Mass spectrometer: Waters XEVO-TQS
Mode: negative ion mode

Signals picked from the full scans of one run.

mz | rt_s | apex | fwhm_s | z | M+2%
207.296 | 238 | 2.5e6 | 18 | - | -
304.796 | 238 | 2.5e6 | 13 | - | -
301.211 | 238 | 2.1e6 | 13 | - | -
306.012 | 238 | 1.9e6 | 16 | - | -
304.476 | 238 | 1.6e6 | 24 | - | -
214.338 | 241 | 1.1e7 | 42 | - | -
216.322 | 241 | 5.0e6 | 42 | - | -
299.290 | 241 | 4.2e6 | 21 | - | -
299.034 | 241 | 3.9e6 | 34 | - | -
116.000 | 241 | 2.7e6 | 29 | - | -
123.299 | 241 | 2.5e6 | 32 | - | -
296.538 | 241 | 2.5e6 | 40 | - | -
293.081 | 241 | 2.4e6 | 34 | - | -
216.194 | 241 | 2.3e6 | 24 | - | -
299.162 | 241 | 2.1e6 | 40 | - | -
478.723 | 244 | 3.1e6 | 26 | - | -
116.320 | 244 | 2.5e6 | 82 | - | -
450.494 | 246 | 7.6e6 | 13 | - | -
450.622 | 246 | 6.8e6 | 21 | - | -
450.814 | 246 | 6.4e6 | 16 | - | -
450.558 | 246 | 5.9e6 | 21 | - | -
451.006 | 246 | 5.9e6 | 16 | - | -
336.612 | 246 | 3.8e6 | 16 | - | -
336.996 | 246 | 3.4e6 | 24 | - | -
218.115 | 246 | 2.3e6 | 21 | - | -
212.481 | 249 | 1.1e7 | 50 | - | -
201.214 | 249 | 6.0e6 | 40 | - | -
201.278 | 249 | 4.8e6 | 37 | - | -
216.258 | 249 | 2.7e6 | 40 | - | -
219.011 | 249 | 1.7e6 | 26 | - | -
203.326 | 251 | 1.2e7 | 24 | - | -
212.353 | 251 | 8.8e6 | 53 | - | -
126.116 | 251 | 8.1e6 | 24 | - | -
204.223 | 251 | 7.7e6 | 26 | - | -
200.637 | 251 | 5.9e6 | 40 | - | -
217.411 | 251 | 4.9e6 | 29 | - | -
213.249 | 251 | 4.5e6 | 53 | - | -
298.970 | 251 | 4.0e6 | 37 | - | -
298.522 | 251 | 3.1e6 | 37 | - | -
217.923 | 251 | 2.8e6 | 32 | - | -
127.909 | 251 | 2.3e6 | 45 | - | -
214.402 | 254 | 1.1e7 | 45 | - | -
212.417 | 254 | 1.0e7 | 50 | - | -
217.347 | 254 | 9.5e6 | 37 | - | -
213.121 | 254 | 9.4e6 | 45 | - | -
205.311 | 254 | 9.1e6 | 26 | - | -
200.701 | 254 | 6.0e6 | 37 | - | -
207.744 | 254 | 5.6e6 | 40 | - | -
294.681 | 254 | 4.6e6 | 34 | - | -
292.633 | 254 | 4.4e6 | 45 | - | -
294.745 | 254 | 4.2e6 | 37 | - | -
201.342 | 254 | 4.1e6 | 34 | - | -
294.297 | 254 | 3.9e6 | 18 | - | -
301.659 | 254 | 3.9e6 | 45 | - | -
298.906 | 254 | 3.1e6 | 40 | - | -
217.987 | 254 | 3.0e6 | 32 | - | -
299.098 | 254 | 2.9e6 | 34 | - | -
200.445 | 254 | 2.6e6 | 26 | - | -
116.064 | 254 | 2.2e6 | 11 | - | -
301.915 | 254 | 2.1e6 | 34 | - | -
216.386 | 257 | 1.1e7 | 24 | - | -
200.958 | 257 | 7.9e6 | 40 | - | -
214.274 | 257 | 7.9e6 | 40 | - | -
201.022 | 257 | 7.7e6 | 42 | - | -
200.765 | 257 | 7.7e6 | 37 | - | -
200.573 | 257 | 7.4e6 | 13 | - | -
200.829 | 257 | 6.3e6 | 40 | - | -
201.150 | 257 | 5.8e6 | 37 | - | -
294.425 | 257 | 5.6e6 | 18 | - | -
303.451 | 257 | 5.4e6 | 18 | - | -
207.552 | 257 | 5.4e6 | 37 | - | -
294.873 | 257 | 5.1e6 | 21 | - | -
292.761 | 257 | 5.1e6 | 21 | - | -
303.644 | 257 | 4.9e6 | 18 | - | -
292.697 | 257 | 4.7e6 | 21 | - | -
294.553 | 257 | 4.7e6 | 29 | - | -
292.569 | 257 | 4.6e6 | 18 | - | -
293.017 | 257 | 4.4e6 | 18 | - | -
212.225 | 257 | 3.9e6 | 55 | - | -
292.825 | 257 | 3.7e6 | 18 | - | -
127.845 | 257 | 3.6e6 | 18 | - | -
301.531 | 257 | 3.3e6 | 18 | - | -
292.312 | 257 | 3.3e6 | 18 | - | -
295.065 | 257 | 2.8e6 | 21 | - | -
200.509 | 257 | 2.8e6 | 37 | - | -
293.145 | 257 | 2.3e6 | 13 | - | -
284.182 | 257 | 2.3e6 | 18 | - | -
217.731 | 257 | 2.1e6 | 24 | - | -
115.680 | 257 | 2.1e6 | 21 | - | -
203.006 | 257 | 2.0e6 | 21 | - | -
115.936 | 257 | 2.0e6 | 24 | - | -
127.588 | 257 | 1.7e6 | 11 | - | -
303.579 | 259 | 5.7e6 | 18 | - | -
303.836 | 259 | 5.6e6 | 21 | - | -
303.708 | 259 | 5.6e6 | 18 | - | -
303.900 | 259 | 5.4e6 | 16 | - | -
207.808 | 259 | 5.4e6 | 45 | - | -
207.936 | 259 | 5.2e6 | 50 | - | -
303.964 | 259 | 4.9e6 | 18 | - | -
312.734 | 259 | 4.9e6 | 18 | - | -
